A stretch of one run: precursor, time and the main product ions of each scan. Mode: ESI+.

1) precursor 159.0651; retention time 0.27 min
productMz <- c(113.9636, 72.9374, 90.9477, 131.9742, 55.9349, 117.9593, 128.9507, 56.9427, 148.9770, 154.9901, 141.9586, 57.0340, 130.9665, 88.9320, 125.9609, 146.9614, 135.9454, 107.9504, 89.9399, 159.0652, 106.9426, 108.9582, 125.0025, 99.9480, 76.9331, 135.9699, 153.9557, 118.9429)
height <- c(100, 71, 37, 29, 15, 14, 13, 13, 12, 12, 10, 9, 9, 7, 7, 6, 6, 6, 6, 6, 5, 5, 5, 4, 4, 4, 4, 4)

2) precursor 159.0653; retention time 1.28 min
productMz <- c(113.9637, 72.9374, 90.9478, 131.9743, 55.9349, 56.9427, 128.9507, 117.9594, 57.0340, 148.9771, 154.9901, 130.9664, 141.9587, 107.9505, 125.9611, 146.9613, 135.9454, 88.9322, 89.9399, 159.0655, 99.9481, 153.9559, 106.9427, 76.9332, 108.9583, 135.9698, 125.0026, 88.9684)
height <- c(100, 81, 40, 31, 21, 16, 15, 15, 14, 14, 14, 11, 11, 8, 8, 8, 8, 7, 7, 7, 5, 5, 5, 5, 4, 4, 4, 3)

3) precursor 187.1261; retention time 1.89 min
productMz <- c(88.0216, 164.9830, 123.9642, 187.1254, 163.9880, 83.0856, 118.9675, 86.9559, 146.9805, 55.9349, 145.9176, 64.9549, 128.9511, 116.9520, 121.9660, 117.9589, 55.9300, 153.9562, 122.9627, 168.8673, 59.9906)
height <- c(100, 54, 43, 37, 28, 13, 10, 9, 9, 9, 8, 8, 8, 8, 7, 6, 6, 6, 6, 6, 5)

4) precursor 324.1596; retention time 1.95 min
productMz <- c(265.0866, 324.1585, 221.0962, 193.1018, 220.0883, 58.0656, 260.9345, 237.0912, 296.8459, 74.9310, 259.1855, 81.0656)
height <- c(100, 65, 58, 26, 14, 11, 8, 8, 7, 6, 6, 6)

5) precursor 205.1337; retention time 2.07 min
productMz <- c(113.9637, 205.1335, 154.9905, 131.9745, 123.9547, 116.0527, 72.9375, 163.0983, 141.9778, 139.9821, 110.0605, 90.9483, 88.0219, 140.9820, 147.0558, 121.1010, 162.1292)
height <- c(100, 68, 29, 29, 16, 10, 5, 3, 3, 3, 3, 2, 2, 2, 2, 2, 2)

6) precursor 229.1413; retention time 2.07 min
productMz <- c(229.1413, 211.1261, 88.0756, 164.9845, 71.0854, 67.0547, 98.0193)
height <- c(100, 5, 3, 3, 2, 2, 2)

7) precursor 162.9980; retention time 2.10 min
productMz <- c(100.0244, 121.9578, 139.9821, 82.0139, 118.0350, 123.0404, 140.0296, 80.9315, 139.9685, 116.9661, 140.9727, 80.9453, 141.0509, 122.0715, 113.9637, 84.9598, 123.0790, 114.0401, 98.9417)
height <- c(100, 89, 43, 30, 28, 21, 18, 17, 15, 12, 8, 8, 8, 5, 5, 3, 3, 3, 2)

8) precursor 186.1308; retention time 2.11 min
productMz <- c(121.9661, 144.9821, 163.1149, 84.9598, 88.0217, 79.0210, 61.0109, 93.0368, 186.1309, 75.0263, 95.0160, 103.9555, 62.9295, 145.1045, 98.9865, 116.9513, 107.0525, 102.0373, 143.9972, 125.9860, 144.1380, 164.1154, 78.0373, 117.9587, 129.0415, 129.0547, 56.9652)
height <- c(100, 39, 29, 27, 16, 15, 13, 12, 11, 10, 9, 9, 8, 5, 3, 3, 3, 3, 3, 2, 2, 2, 2, 2, 2, 2, 2)

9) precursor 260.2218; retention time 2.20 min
productMz <- c(260.2219, 116.0706, 102.0549, 73.0287, 242.2120, 57.0704, 182.1905, 86.0601, 172.9532, 195.9581)
height <- c(100, 59, 17, 14, 4, 3, 3, 3, 1, 1)

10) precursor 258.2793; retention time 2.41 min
productMz <- c(258.2793, 57.0704, 71.0859, 240.2675, 83.0855, 231.7334, 216.1230, 85.1012, 97.1011, 58.0656, 125.1420, 55.0550, 176.0285, 87.9364)
height <- c(100, 23, 16, 5, 4, 4, 3, 3, 3, 3, 3, 3, 2, 2)

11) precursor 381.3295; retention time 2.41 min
productMz <- c(381.3297, 145.0427, 129.0478, 264.2677, 363.3168, 265.2696, 240.9099, 173.9380, 104.0181, 103.0737)
height <- c(100, 22, 19, 8, 5, 5, 4, 4, 3, 3)

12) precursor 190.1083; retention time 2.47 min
productMz <- c(105.9631, 149.0233, 190.1123, 149.0822, 148.0869, 173.0824, 167.9633, 149.9532, 108.0557, 149.0710, 150.0662, 132.0559, 149.1068, 172.0869, 146.9893, 107.0609, 105.0704, 163.0851, 182.1052, 162.1018, 130.9771, 145.0487)
height <- c(100, 52, 50, 36, 32, 20, 16, 16, 12, 10, 7, 5, 5, 5, 5, 4, 4, 4, 3, 3, 3, 3)

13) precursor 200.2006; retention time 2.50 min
productMz <- c(117.9596, 135.9702, 158.9861, 200.2008, 74.0968, 76.9332, 128.9506, 158.1540, 100.0757, 146.9609, 118.9598, 131.9751, 155.9749, 94.9436, 158.9612, 177.9560, 88.0759, 169.9779, 135.9453, 102.0914)
height <- c(100, 27, 22, 21, 14, 12, 8, 7, 5, 5, 4, 4, 3, 3, 3, 3, 2, 2, 2, 2)

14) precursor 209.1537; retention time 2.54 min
productMz <- c(209.1538, 117.9596, 135.9702, 158.9863, 185.9972, 167.9862, 126.9572, 144.9700, 131.9751, 118.9676, 118.9601, 84.9599, 150.0659, 149.0606)
height <- c(100, 91, 20, 18, 9, 7, 5, 5, 3, 3, 2, 2, 2, 2)

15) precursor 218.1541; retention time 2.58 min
productMz <- c(218.1541, 153.9369, 135.9263, 176.9530, 203.1298, 57.0703, 154.9743, 171.9479, 94.8994, 136.9635, 113.9638, 163.1115)
height <- c(100, 17, 13, 8, 3, 2, 2, 1, 1, 1, 1, 1)

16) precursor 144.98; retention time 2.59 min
productMz <- c(121.9661, 62.9295, 103.9556, 144.9821, 131.9617)
height <- c(100, 23, 21, 14, 3)

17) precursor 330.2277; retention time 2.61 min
productMz <- c(171.0140, 239.1132, 155.0188, 153.0034, 307.2108, 194.0292, 223.1187, 221.1019, 172.0135, 262.1283, 137.0083, 266.8725, 103.0391, 240.1144, 246.1343, 184.0727, 265.8763, 289.1999)
height <- c(100, 37, 24, 22, 15, 13, 10, 9, 8, 7, 6, 6, 4, 3, 3, 2, 2, 2)

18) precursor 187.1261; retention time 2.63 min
productMz <- c(123.9644, 146.9804, 88.0217, 187.1256, 121.9662, 64.9277, 105.9539, 122.9632, 83.0857, 144.9821, 145.9812, 116.9517, 118.9678, 134.9624, 117.9594, 137.9806, 146.0712)
height <- c(100, 43, 37, 18, 13, 11, 11, 9, 8, 6, 6, 5, 5, 4, 4, 3, 3)

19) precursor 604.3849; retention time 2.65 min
productMz <- c(177.1275, 263.1640, 207.1017, 87.0442, 121.0648, 163.0754, 219.1384, 178.1310, 264.1671, 208.1045)
height <- c(100, 58, 57, 38, 17, 14, 7, 5, 3, 2)

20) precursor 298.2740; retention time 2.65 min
productMz <- c(298.2740, 258.2794, 57.0704, 71.0858, 256.2629, 85.1013, 81.0703, 95.0856, 97.1014, 69.0704, 233.8994, 87.0441, 83.0857, 74.0604, 280.2623, 55.0548, 257.2668, 123.1172, 107.0856, 101.0597, 60.0448, 67.0546, 71.9659, 99.0680, 93.8875, 176.1815, 131.1618, 52.9795)
height <- c(100, 58, 44, 32, 26, 18, 16, 15, 12, 12, 11, 7, 6, 5, 4, 4, 4, 4, 4, 4, 3, 3, 3, 3, 3, 3, 3, 3)

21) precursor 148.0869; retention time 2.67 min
productMz <- c(123.9644, 148.0869, 64.9276, 124.9681, 105.9537, 137.9799)
height <- c(100, 37, 31, 15, 10, 3)

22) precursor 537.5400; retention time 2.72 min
productMz <- c(282.2787, 281.2943, 299.3054, 283.2810, 537.5363, 479.0600, 97.1148, 225.1912, 141.0602, 334.0900, 342.9518, 89.0597)
height <- c(100, 31, 23, 7, 3, 2, 2, 2, 2, 2, 2, 2)

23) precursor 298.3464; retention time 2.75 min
productMz <- c(256.2634, 298.3465, 257.2672, 57.0703, 258.2789, 88.0758, 71.0859, 95.0855, 87.0444, 60.0449, 102.0916, 83.0854, 131.9322)
height <- c(100, 63, 41, 10, 4, 4, 3, 3, 3, 2, 2, 2, 2)

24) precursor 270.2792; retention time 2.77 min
productMz <- c(270.2791, 158.1540, 71.0859, 57.0704, 228.2326, 81.0699, 125.0956, 60.0446)
height <- c(100, 28, 19, 17, 5, 1, 1, 1)

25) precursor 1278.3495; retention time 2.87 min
productMz <- c(299.0620, 91.0574, 167.0557, 239.0947, 73.0470, 355.0729, 225.0441, 359.0270, 356.0721, 285.0098, 149.0451, 221.0850, 114.0737, 300.0644, 281.0495, 240.0954, 360.0310, 460.4371, 226.0425, 778.5042, 875.3123, 305.2091, 773.2268, 61.9387, 137.1439)
height <- c(100, 80, 80, 76, 55, 52, 43, 28, 26, 23, 21, 21, 14, 11, 11, 10, 8, 7, 7, 7, 7, 6, 6, 5, 5)

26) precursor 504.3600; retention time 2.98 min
productMz <- c(347.1765, 403.2398, 291.1139, 235.0516, 348.1808, 292.1163, 459.3013, 57.0703, 152.8652, 297.7803, 117.0146, 70.9085)
height <- c(100, 44, 38, 29, 8, 8, 7, 6, 5, 5, 4, 4)

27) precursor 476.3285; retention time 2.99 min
productMz <- c(347.1775, 403.2395, 291.1140, 235.0523, 459.3027, 57.0704, 347.4301, 139.1004, 157.0406, 90.1193)
height <- c(100, 41, 40, 28, 11, 6, 6, 6, 5, 5)

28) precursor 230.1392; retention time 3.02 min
productMz <- c(230.1406, 165.9625, 118.9494, 148.0869, 120.9649, 188.9781, 119.9572, 189.1131, 136.9597, 143.9813, 120.8849, 122.9047)
height <- c(100, 35, 29, 27, 27, 9, 9, 9, 6, 5, 4, 4)

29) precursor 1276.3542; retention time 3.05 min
productMz <- c(299.0614, 239.0952, 91.0574, 225.0425, 355.0723, 167.0554, 221.0850, 359.0279, 73.0470, 285.0095, 149.0448, 281.0500, 114.0732, 1086.3466, 429.0898, 1167.9792, 396.7547, 471.0146, 1037.1141, 419.0005, 310.7136, 307.1791, 197.0415, 194.0945, 602.8817, 536.8536)
height <- c(100, 82, 69, 69, 60, 53, 36, 30, 30, 25, 23, 14, 14, 8, 8, 8, 7, 7, 7, 7, 7, 6, 6, 6, 6, 6)

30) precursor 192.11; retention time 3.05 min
productMz <- c(192.1120, 150.0659, 151.0862, 149.0820, 110.0599, 150.1025, 152.0817, 151.0975, 150.0767, 164.0811, 174.0661, 151.0605, 134.0596, 68.0497, 109.0401, 100.8588)
height <- c(100, 65, 60, 43, 34, 34, 19, 18, 14, 12, 11, 9, 9, 9, 8, 7)

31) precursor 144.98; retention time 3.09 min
productMz <- c(121.9661, 62.9294, 144.9820, 103.9555)
height <- c(100, 23, 19, 16)

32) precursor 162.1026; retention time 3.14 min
productMz <- c(162.1022, 122.0712, 121.0762, 122.0839, 105.0333, 120.0556, 120.0808, 103.0387, 50.0421, 71.9319, 59.0751)
height <- c(100, 41, 20, 18, 17, 8, 5, 4, 4, 3, 3)

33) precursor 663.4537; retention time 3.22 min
productMz <- c(495.2646, 551.3289, 439.2027, 383.1397, 59.0497, 327.0778, 57.0703, 607.3919, 117.0906, 496.2698, 57.0341, 87.0440, 299.2199, 584.7404, 115.0754, 384.1370, 406.4014, 201.0120, 408.0434, 66.0787)
height <- c(100, 60, 52, 45, 42, 28, 24, 21, 10, 7, 6, 6, 6, 6, 5, 5, 5, 5, 5, 4)

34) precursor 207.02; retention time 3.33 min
productMz <- c(115.9640, 133.9745, 156.9906, 184.0015, 165.9908, 207.0174, 116.9725, 129.9796, 138.9798)
height <- c(100, 23, 21, 9, 7, 5, 4, 2, 2)

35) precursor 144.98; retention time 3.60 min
productMz <- c(121.9660, 62.9294, 103.9555, 144.9820, 131.9616)
height <- c(100, 23, 19, 17, 2)

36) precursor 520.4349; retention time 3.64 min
productMz <- c(177.0547, 57.0703, 149.0598, 117.9593, 233.1172, 85.1013, 115.9638, 217.1201, 70.8908, 65.0279, 59.9474)
height <- c(100, 22, 18, 7, 6, 4, 4, 3, 3, 3, 3)

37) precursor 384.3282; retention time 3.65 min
productMz <- c(384.3299, 343.2214, 297.8911, 320.9097, 92.0524, 175.8516, 172.8730, 80.0972)
height <- c(100, 26, 12, 10, 8, 6, 6, 6)

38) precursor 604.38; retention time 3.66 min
productMz <- c(177.1274, 207.1017, 263.1642, 87.0441, 121.0650, 163.0755, 115.9643, 59.0497, 219.1384, 486.3297, 178.1312, 151.0769, 374.7646)
height <- c(100, 54, 53, 38, 20, 18, 15, 4, 4, 4, 4, 3, 3)

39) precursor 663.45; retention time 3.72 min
productMz <- c(495.2659, 439.2030, 551.3282, 327.0781, 59.0497, 383.1414, 57.0703, 607.3909, 496.2684, 117.0909, 504.3786, 112.8770, 409.6745, 139.9685, 50.0708, 55.0841)
height <- c(100, 67, 66, 35, 33, 32, 30, 11, 9, 9, 8, 7, 7, 6, 6, 5)

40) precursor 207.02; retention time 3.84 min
productMz <- c(115.9641, 133.9746, 156.9907, 184.0014, 165.9909, 207.0174, 116.9724, 129.9796)
height <- c(100, 22, 21, 10, 6, 6, 4, 3)

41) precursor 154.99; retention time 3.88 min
productMz <- c(90.0008, 113.0167, 113.9636, 99.0059, 114.0165, 91.0005, 72.9374, 131.9744, 90.9476, 142.9731, 119.9568, 100.0060, 83.0481, 154.9903, 137.9678, 74.0966, 132.9908, 97.0088, 120.9650, 102.0106, 144.9720, 73.0763, 114.0915, 112.0109, 111.0119, 80.9957, 126.0667, 122.0224)
height <- c(100, 95, 53, 47, 44, 42, 32, 18, 12, 11, 11, 11, 10, 10, 6, 6, 6, 6, 5, 5, 4, 4, 4, 4, 4, 3, 3, 3)

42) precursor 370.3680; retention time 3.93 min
productMz <- c(311.2938, 370.3672, 312.2969, 268.9308, 248.2491)
height <- c(100, 36, 13, 8, 7)

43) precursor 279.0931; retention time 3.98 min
productMz <- c(279.0927, 219.0577, 201.0460, 77.0043, 135.8491)
height <- c(100, 23, 4, 3, 3)

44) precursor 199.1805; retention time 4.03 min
productMz <- c(74.0967, 115.9641, 117.9595, 199.1807, 158.1539, 156.9911, 100.0758, 133.9748, 158.9861, 135.9704, 76.9332, 157.9916, 72.0445, 83.0855, 129.9960, 117.1024)
height <- c(100, 91, 49, 32, 29, 27, 26, 22, 16, 12, 4, 3, 3, 3, 2, 2)

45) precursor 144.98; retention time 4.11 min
productMz <- c(121.9661, 62.9295, 103.9555, 144.9821, 131.9617)
height <- c(100, 19, 17, 17, 2)

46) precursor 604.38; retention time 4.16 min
productMz <- c(177.1273, 263.1644, 207.1010, 87.0441, 121.0649, 163.0752, 178.1301, 115.9642)
height <- c(100, 52, 46, 38, 18, 14, 4, 3)

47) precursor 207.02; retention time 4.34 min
productMz <- c(115.9641, 133.9746, 156.9907, 184.0014, 165.9909, 207.0177, 116.9725, 129.9796)
height <- c(100, 22, 21, 10, 7, 6, 4, 3)

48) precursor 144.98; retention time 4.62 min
productMz <- c(121.9661, 62.9294, 103.9555, 144.9821, 131.9616)
height <- c(100, 24, 19, 16, 2)

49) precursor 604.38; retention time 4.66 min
productMz <- c(177.1275, 207.1016, 263.1634, 87.0441, 115.9639, 121.0645, 163.0753, 381.9357, 422.3569, 243.0868, 544.7825, 402.3498, 394.0074, 103.8892)
height <- c(100, 49, 46, 35, 10, 9, 8, 5, 5, 4, 4, 4, 4, 3)

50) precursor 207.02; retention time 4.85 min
productMz <- c(115.9641, 156.9907, 133.9746, 184.0015, 165.9910, 207.0177, 116.9724, 129.9797, 138.9801)
height <- c(100, 23, 22, 9, 7, 5, 4, 3, 2)

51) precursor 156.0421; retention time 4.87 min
productMz <- c(156.0421, 115.9640, 91.0005, 74.0967, 114.0166, 113.9637, 130.0629, 133.9748, 74.9378, 73.9538, 100.0059, 72.9373, 116.9720, 92.9479, 114.9800, 132.9905, 121.9562, 91.9642, 131.9743, 114.0661, 154.1597, 112.0114, 90.9489, 140.1398, 108.8662, 101.9814)
height <- c(100, 58, 20, 18, 17, 15, 14, 13, 13, 4, 4, 4, 3, 3, 3, 3, 2, 2, 2, 2, 2, 2, 2, 2, 2, 1)

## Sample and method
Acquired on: Q Exactive
Sample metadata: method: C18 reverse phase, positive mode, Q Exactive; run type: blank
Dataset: ONR Primary - plasma
